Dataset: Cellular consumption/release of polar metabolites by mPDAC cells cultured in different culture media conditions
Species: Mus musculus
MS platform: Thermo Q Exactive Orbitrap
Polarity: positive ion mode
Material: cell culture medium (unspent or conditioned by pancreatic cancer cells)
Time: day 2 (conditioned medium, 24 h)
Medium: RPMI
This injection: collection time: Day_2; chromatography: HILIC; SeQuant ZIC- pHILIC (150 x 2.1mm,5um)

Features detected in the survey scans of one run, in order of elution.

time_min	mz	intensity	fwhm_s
7.99	119.328	1.6e5	18
7.99	80.151	1.6e5	11
7.99	506.437	1.6e5	12
7.99	98.818	1.6e5	27
7.99	107.608	1.4e5	19
7.99	94.340	1.3e5	12
7.99	93.018	1.2e5	12
8.01	241.168	6.0e5	9
8.01	165.105	2.9e5	10
8.01	216.327	2.3e5	14
8.01	159.465	2.0e5	14
8.01	309.148	1.9e5	17
8.01	85.194	1.9e5	9
8.01	320.608	1.9e5	11
8.01	395.817	1.8e5	18
8.01	232.649	1.8e5	19
8.01	586.852	1.7e5	16
8.01	753.839	1.4e5	8
8.01	541.358	1.4e5	19
8.01	152.946	1.4e5	10
8.01	86.032	1.3e5	13
8.01	71.804	1.2e5	12
8.01	271.361	1.2e5	24
8.03	638.114	4.7e5	15
8.03	865.324	3.5e5	7
8.03	553.836	3.5e5	8
8.03	159.583	3.4e5	15
8.03	245.125	3.1e5	15
8.03	350.416	3.0e5	17
8.03	136.107	2.9e5	8
8.03	424.001	2.9e5	17
8.03	523.457	2.8e5	13
8.03	333.170	2.5e5	14
8.03	109.809	2.5e5	11
8.03	159.467	2.3e5	20
8.03	469.813	2.3e5	14
8.03	92.482	2.2e5	18
8.03	188.445	2.1e5	13
8.03	360.177	2.0e5	14
8.03	197.555	1.9e5	13
